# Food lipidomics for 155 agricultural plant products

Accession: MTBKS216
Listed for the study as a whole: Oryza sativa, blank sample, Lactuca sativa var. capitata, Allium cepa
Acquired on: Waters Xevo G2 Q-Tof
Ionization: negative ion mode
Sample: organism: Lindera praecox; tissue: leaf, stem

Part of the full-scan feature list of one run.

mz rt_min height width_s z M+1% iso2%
781.619 4.93 3.2e2 2 - - -
873.683 4.93 3.2e2 2 - - -
121.038 4.93 1.9e2 2 - - -
949.528 4.93 1.5e2 2 - - -
450.349 4.94 8.2e2 5 - - -
487.412 4.94 7.3e2 5 - - -
952.510 4.94 6.1e2 6 1 86 -
697.487 4.94 5.1e2 2 - - -
998.533 4.94 5.0e2 3 - - -
533.428 4.94 4.0e2 4 - - -
826.556 4.94 1.5e2 1 - - -
691.437 4.94 4.2e2 2 1 34 -
849.693 4.94 3.3e2 3 - - -
1049.475 4.94 1.6e2 2 - - -
872.687 4.94 7.3e2 5 - - -
830.583 4.94 7.3e2 2 - - -
556.466 4.94 4.4e2 2 - - -
382.382 4.94 3.9e2 5 - - -
926.489 4.94 1.8e2 4 - - -
885.647 4.94 1.7e2 3 - - -
382.372 4.95 3.2e2 3 - - -
776.608 4.95 2.0e2 3 - - -
804.579 4.96 7.9e2 3 - - -
957.623 4.96 6.2e2 6 - - -
134.893 4.96 2.8e2 2 - - -
715.512 4.96 7.8e2 7 - - -
894.596 4.96 7.0e2 5 - - -
862.663 4.96 3.8e2 2 - - -
998.516 4.97 5.8e2 8 - - -
597.487 4.97 4.0e2 9 1 35 -
322.712 4.97 2.8e2 15 - - -
1145.904 4.97 2.1e2 5 - - -
123.055 4.97 1.8e2 5 - - -
895.617 4.98 3.5e2 5 - - -
107.023 4.98 1.7e2 3 - - -
694.455 4.98 7.4e2 2 - - -
856.603 4.98 4.9e2 6 - - -
600.508 4.98 4.8e2 4 - - -
716.516 4.98 4.0e2 4 - - -
998.725 4.98 3.3e2 4 - - -
1195.914 4.98 2.8e2 8 - - -
826.567 4.98 2.8e2 4 - - -
299.196 4.98 2.5e2 7 - - -
881.649 4.98 2.3e2 5 - - -
829.504 4.98 2.3e2 4 - - -
879.652 4.99 2.7e2 3 - - -
596.448 5.01 2.6e2 6 - - -
101.930 5.01 2.0e2 5 - - -
625.505 5.01 2.0e2 3 - - -
872.628 5.01 1.7e2 2 - - -
804.569 5.02 5.6e2 3 - - -
524.401 5.02 5.3e2 5 - - -
1035.683 5.02 2.5e2 3 - - -
546.455 5.03 4.7e2 5 - - -
876.666 5.04 6.2e2 4 - - -
997.533 5.04 5.3e2 4 - - -
893.656 5.04 4.4e2 4 - - -
800.551 5.04 2.5e2 5 - - -
867.640 5.05 5.4e2 5 - - -
544.466 5.05 4.6e2 4 - - -
927.644 5.05 2.9e2 4 - - -
1013.531 5.05 2.5e2 5 - - -
779.598 5.05 1.9e2 2 - - -
988.645 5.06 6.7e2 5 - - -
830.574 5.06 2.1e2 3 - - -
901.553 5.06 2.8e2 5 - - -
637.509 5.06 1.8e2 2 - - -
876.675 5.07 5.6e2 2 - - -
841.594 5.07 5.4e2 4 - - -
844.604 5.07 4.4e2 1 - - -
691.442 5.07 3.7e2 5 - - -
803.572 5.07 1.8e2 10 - - -
796.591 5.07 3.8e2 3 - - -
849.693 5.07 3.8e2 2 - - -
1068.505 5.07 2.3e2 3 - - -
515.412 5.07 2.2e2 2 - - -
917.683 5.07 1.8e2 4 - - -
782.583 5.08 3.9e2 2 - - -
320.712 5.08 3.3e2 1 - - -
960.492 5.08 3.3e2 5 - - -
142.881 5.08 2.4e2 1 - - -
1044.684 5.08 2.7e2 1 - - -
159.975 5.08 1.5e2 6 - - -
770.570 5.08 8.3e2 3 1 68 -
996.725 5.08 6.5e2 1 - - -
1196.915 5.08 3.6e2 1 - - -
756.437 5.08 1.7e2 7 - - -
552.428 5.09 8.0e2 3 - - -
673.485 5.09 6.7e2 9 1 63 -
696.469 5.09 6.5e2 8 - - -
848.687 5.09 6.1e2 10 - - -
1067.505 5.09 2.8e2 3 - - -
134.895 5.09 2.0e2 2 - - -
109.038 5.09 6.5e2 7 - - -
197.806 5.09 4.4e2 4 - - -
1014.527 5.09 1.8e2 2 - - -
855.592 5.10 4.9e2 3 - - -
529.431 5.10 3.8e2 4 1 43 -
142.879 5.10 2.8e2 2 - - -
191.017 5.10 2.3e2 2 - - -
823.646 5.10 1.4e2 2 - - -
996.700 5.10 4.9e2 3 - - -
858.630 5.11 8.2e2 2 - - -
553.427 5.11 5.8e2 3 - - -
598.472 5.11 2.8e2 2 - - -
846.591 5.11 2.6e2 2 - - -
1043.706 5.11 2.0e2 2 - - -
1083.506 5.11 1.7e2 4 - - -
983.542 5.11 1.6e2 2 - - -
804.588 5.11 4.9e2 1 - - -
986.518 5.11 4.7e2 3 - - -
299.203 5.11 3.3e2 2 - - -
1084.492 5.11 2.4e2 2 - - -
195.814 5.12 6.9e2 2 - - -
765.601 5.12 3.4e2 1 - - -
982.618 5.12 2.2e2 3 - - -
859.621 5.12 5.2e2 3 1 60 -
822.657 5.12 2.2e2 1 - - -
854.598 5.13 5.6e2 5 - - -
567.479 5.13 3.0e2 2 - - -
952.534 5.13 2.7e2 2 - - -
611.574 5.13 2.1e2 1 - - -
300.206 5.13 2.1e2 2 - - -
486.406 5.13 6.4e2 1 - - -
697.475 5.13 5.8e2 3 - - -
998.516 5.13 4.5e2 1 - - -
598.492 5.13 4.3e2 2 - - -
972.518 5.13 4.0e2 3 - - -
698.493 5.13 3.0e2 2 - - -
843.682 5.13 2.4e2 2 - - -
1084.508 5.13 4.6e2 1 - - -
830.603 5.13 2.2e2 2 - - -
656.581 5.13 1.4e2 3 - - -
631.421 5.14 3.0e2 2 - - -
830.589 5.14 2.8e2 3 - - -
195.808 5.14 2.7e2 4 - - -
758.469 5.14 1.9e2 2 - - -
465.425 5.14 1.7e2 1 - - -
844.592 5.14 1.6e2 2 - - -
874.700 5.14 6.3e2 6 - - -
952.513 5.14 5.8e2 3 - - -
673.481 5.14 5.6e2 4 - - -
723.551 5.14 4.3e2 3 - - -
571.472 5.14 3.5e2 2 - - -
959.504 5.14 3.1e2 4 - - -
997.510 5.15 5.9e2 1 - - -
703.586 5.15 2.4e2 2 - - -
885.556 5.15 4.9e2 2 - - -
841.609 5.15 3.1e2 3 - - -
601.516 5.15 2.3e2 2 - - -
804.579 5.15 2.2e2 2 - - -
700.500 5.15 1.4e2 2 - - -
614.519 5.16 7.0e2 2 - - -
144.883 5.16 3.3e2 16 - - -
826.564 5.16 2.2e2 2 - - -
859.636 5.16 2.2e2 2 - - -
828.578 5.16 1.8e2 9 - - -
795.452 5.16 1.7e2 2 - - -
696.465 5.16 5.5e2 5 - - -
633.494 5.16 4.5e2 3 - - -
723.543 5.16 2.7e2 2 - - -
800.570 5.16 2.4e2 1 - - -
1222.954 5.16 1.6e2 3 - - -
288.751 5.16 1.5e2 2 - - -
613.521 5.16 6.9e2 5 - - -
951.522 5.16 4.1e2 3 - - -
101.932 5.16 1.5e2 2 - - -
109.041 5.17 6.0e2 7 - - -
724.537 5.17 4.9e2 2 - - -
1172.920 5.17 3.9e2 5 1 25 -
717.534 5.17 3.9e2 1 - - -
299.198 5.17 5.7e2 6 - - -
697.486 5.17 3.8e2 2 - - -
698.599 5.18 7.4e2 3 1 35 -
688.568 5.18 4.9e2 5 - - -
159.974 5.18 3.0e2 1 - - -
544.438 5.18 2.9e2 3 - - -
846.641 5.18 1.4e2 2 - - -
652.594 5.19 7.6e2 3 1 49 -
813.570 5.19 3.9e2 2 - - -
875.685 5.19 2.5e2 3 - - -
180.838 5.20 8.0e2 7 - - -
696.480 5.20 6.1e2 14 - - -
979.543 5.20 5.8e2 8 - - -
973.722 5.20 5.6e2 7 - - -
199.805 5.20 3.0e2 9 - - -
983.555 5.20 3.0e2 6 - - -
1000.557 5.21 7.7e2 16 - - -
1037.577 5.21 3.1e2 11 - - -
599.503 5.21 2.5e2 10 - - -
1038.462 5.24 5.0e2 9 - - -
197.807 5.24 4.9e2 14 - - -
986.559 5.24 4.7e2 8 - - -
999.740 5.24 3.0e2 11 - - -
219.843 5.24 2.8e2 15 - - -
199.801 5.24 2.7e2 7 - - -
965.553 5.24 2.1e2 9 - - -
1079.409 5.27 6.9e2 8 1 72 110
1013.554 5.27 2.9e2 11 - - -
1011.561 5.27 2.5e2 10 - - -
1026.563 5.27 2.4e2 11 - - -
973.544 5.27 2.1e2 7 - - -
1563.980 5.27 2.0e2 11 - - -
1004.554 5.28 8.0e2 8 - - -
931.501 5.28 4.8e2 7 - - -
1056.553 5.28 4.3e2 9 - - -
134.892 5.28 4.2e2 8 - - -
1083.434 5.28 3.9e2 9 - - -
1028.576 5.28 2.7e2 7 - - -
1035.587 5.28 2.1e2 8 - - -
1040.553 5.28 1.8e2 11 - - -
1005.528 5.30 8.0e2 10 1 61 -
1023.537 5.30 7.8e2 11 - - -
1022.523 5.30 7.4e2 9 - - -
1003.547 5.30 7.2e2 11 - - -
1001.577 5.30 6.4e2 13 - - -
992.541 5.30 5.6e2 10 - - -
1099.580 5.30 1.9e2 6 - - -
796.590 5.33 5.9e2 11 - - -
1018.576 5.33 2.6e2 9 - - -
324.709 5.33 1.8e2 10 - - -
1003.693 5.34 4.5e2 9 - - -
320.717 5.34 3.1e2 12 - - -
1012.569 5.34 2.3e2 15 - - -
879.645 5.36 6.0e2 8 - - -
1391.946 5.36 3.8e2 4 - - -
1431.032 5.36 3.0e2 7 - - -
882.653 5.36 2.2e2 4 - - -
669.444 5.37 6.1e2 21 - - -
109.040 5.37 5.4e2 10 - - -
763.602 5.37 2.7e2 7 - - -
691.443 5.37 2.0e2 11 - - -
856.596 5.39 5.7e2 5 - - -
815.586 5.39 5.4e2 4 - - -
1014.559 5.39 4.5e2 9 - - -
655.610 5.39 3.4e2 6 - - -
562.414 5.41 5.5e2 4 - - -
699.497 5.42 2.9e2 9 - - -
694.444 5.42 1.8e2 5 - - -
627.536 5.44 5.5e2 12 - - -
734.470 5.44 2.7e2 7 - - -
1199.935 5.44 2.4e2 5 - - -
864.640 5.44 2.1e2 5 - - -
913.664 5.44 1.8e2 5 - - -
801.602 5.45 5.7e2 7 - - -
939.677 5.45 3.7e2 4 - - -
485.280 5.45 1.6e2 9 - - -
909.690 5.47 5.1e2 5 - - -
670.451 5.47 4.2e2 9 - - -
148.049 5.47 1.7e2 6 - - -
121.041 5.47 1.6e2 5 - - -
875.711 5.48 5.2e2 8 - - -
516.451 5.48 4.8e2 3 - - -
142.882 5.48 3.0e2 12 - - -
109.038 5.49 5.4e2 5 - - -
409.403 5.49 5.2e2 3 - - -
845.652 5.49 4.0e2 7 - - -
890.686 5.49 2.1e2 4 - - -
559.469 5.49 5.4e2 6 - - -
876.731 5.49 4.8e2 5 - - -
673.486 5.49 4.3e2 6 - - -
802.572 5.49 2.4e2 4 - - -
144.878 5.49 2.1e2 5 - - -
902.699 5.51 7.7e2 4 - - -
543.442 5.51 4.4e2 5 - - -
693.450 5.52 6.9e2 9 - - -
844.645 5.52 4.4e2 5 - - -
879.620 5.52 2.1e2 6 - - -
649.413 5.53 6.0e2 4 - - -
882.633 5.53 2.4e2 5 - - -
1006.527 5.55 8.3e2 8 - - -
1056.538 5.55 7.7e2 5 - - -
1002.549 5.55 3.8e2 7 - - -
968.546 5.55 2.4e2 6 - - -
1036.552 5.55 2.0e2 7 - - -
1003.548 5.57 7.5e2 4 1 81 -
940.700 5.57 4.6e2 3 - - -
1031.540 5.57 3.3e2 6 - - -
219.851 5.57 3.0e2 6 - - -
320.714 5.57 2.6e2 10 - - -
932.515 5.57 2.3e2 4 - - -
1059.699 5.57 2.0e2 8 - - -
1079.416 5.57 1.9e2 6 - - -
988.560 5.59 5.9e2 6 - - -
992.533 5.59 5.4e2 4 - - -
1030.550 5.59 3.8e2 3 - - -
1008.562 5.59 3.0e2 7 - - -
1012.556 5.59 2.1e2 6 - - -
219.846 5.61 5.1e2 3 - - -
869.669 5.61 4.0e2 9 - - -
995.580 5.61 2.6e2 7 - - -
701.601 5.61 6.1e2 3 - - -
731.611 5.62 5.4e2 6 - - -
705.594 5.62 3.4e2 2 - - -
1055.531 5.63 5.1e2 5 - - -
721.466 5.63 4.9e2 4 - - -
696.463 5.63 3.7e2 3 - - -
639.609 5.63 2.4e2 4 - - -
1019.549 5.63 1.7e2 3 - - -
637.583 5.64 7.4e2 4 - - -
845.663 5.64 6.0e2 4 - - -
704.592 5.64 4.0e2 5 - - -
1001.734 5.64 3.1e2 6 - - -
843.598 5.64 2.8e2 4 - - -
694.451 5.64 1.7e2 5 - - -
672.472 5.65 8.1e2 4 - - -
981.554 5.65 2.0e2 3 - - -
1269.699 5.65 1.5e2 4 - - -
714.620 5.66 5.3e2 4 - - -
920.654 5.66 3.8e2 4 - - -
499.410 5.66 1.8e2 5 - - -
494.458 5.67 5.1e2 2 - - -
895.658 5.67 3.3e2 3 - - -
868.617 5.67 2.6e2 6 - - -
885.668 5.68 6.0e2 4 1 67 -
717.597 5.68 5.3e2 6 - - -
819.638 5.68 4.5e2 5 - - -
627.524 5.68 3.6e2 3 - - -
691.429 5.68 2.6e2 5 - - -
744.623 5.70 5.7e2 3 1 59 -
144.882 5.70 2.7e2 3 - - -
797.589 5.70 1.7e2 4 - - -
901.667 5.71 3.9e2 4 - - -
1081.744 5.71 3.8e2 2 - - -
842.597 5.71 2.8e2 3 - - -
841.609 5.72 4.9e2 6 - - -
885.641 5.72 4.4e2 3 - - -
699.488 5.72 3.1e2 8 - - -
820.640 5.72 2.6e2 2 - - -
1070.712 5.72 4.4e2 3 - - -
827.611 5.72 4.3e2 3 - - -
1201.949 5.72 2.2e2 3 - - -
798.606 5.72 2.2e2 3 - - -
563.470 5.72 1.5e2 2 - - -
997.717 5.73 2.7e2 6 - - -
887.678 5.73 2.4e2 2 - - -
919.685 5.73 1.9e2 3 - - -
137.008 5.73 1.8e2 4 - - -
895.649 5.73 1.7e2 2 - - -
845.658 5.73 8.2e2 3 - - -
672.465 5.73 5.6e2 8 - - -
979.737 5.73 4.2e2 3 - - -
191.021 5.73 4.1e2 2 - - -
1071.734 5.73 3.0e2 4 - - -
1029.726 5.73 2.7e2 2 - - -
324.711 5.73 2.0e2 3 - - -
144.926 5.73 1.9e2 3 - - -
898.649 5.73 5.2e2 2 - - -
847.559 5.73 4.7e2 3 - - -
159.973 5.73 2.5e2 2 - - -
868.611 5.74 2.4e2 3 - - -
1071.712 5.74 2.3e2 2 - - -
1023.714 5.74 2.0e2 5 1 78 -
984.689 5.74 4.0e2 4 - - -
1003.749 5.74 4.0e2 5 - - -
195.809 5.74 3.5e2 4 - - -
956.729 5.74 3.4e2 2 - - -
846.652 5.74 3.4e2 4 - - -
969.674 5.74 3.1e2 4 - - -
1199.940 5.74 2.2e2 4 - - -
1031.686 5.75 5.9e2 6 - - -
673.475 5.75 5.4e2 6 - - -
856.600 5.75 3.2e2 6 - - -
954.519 5.75 2.1e2 3 - - -
1125.866 5.75 1.7e2 4 - - -
949.707 5.75 1.5e2 5 - - -
951.507 5.76 1.5e2 3 - - -
1002.748 5.77 5.5e2 4 - - -
968.664 5.77 5.5e2 5 - - -
556.470 5.77 4.1e2 3 - - -
144.878 5.77 2.2e2 5 - - -
1152.876 5.77 1.9e2 4 - - -
134.893 5.77 1.6e2 4 - - -
1295.114 5.77 4.6e2 2 - - -
903.710 5.77 3.5e2 4 - - -
697.470 5.77 3.1e2 7 - - -
970.670 5.77 2.0e2 4 - - -
919.728 5.78 4.0e2 4 - - -
845.670 5.79 6.5e2 4 - - -
981.703 5.79 3.8e2 6 - - -
1063.703 5.79 2.0e2 5 - - -
109.040 5.81 5.7e2 4 - - -
1064.730 5.81 2.3e2 5 - - -
142.882 5.81 2.2e2 18 - - -
954.726 5.81 1.3e2 5 - - -
886.657 5.82 4.3e2 12 - - -
1177.887 5.82 1.4e2 6 - - -
501.431 5.82 4.2e2 5 - - -
1151.880 5.82 2.4e2 5 - - -
505.462 5.82 2.2e2 3 - - -
322.715 5.83 3.7e2 7 - - -
1002.752 5.83 3.2e2 7 - - -
1074.735 5.83 2.8e2 7 - - -
597.530 5.84 6.4e2 3 1 52 -
1194.722 5.85 6.0e2 4 1 56 -
1193.720 5.85 4.5e2 6 - - -
1132.704 5.85 4.1e2 7 - - -
1147.713 5.85 3.8e2 3 - - -
484.457 5.85 2.9e2 5 - - -
1009.741 5.85 1.5e2 6 - - -
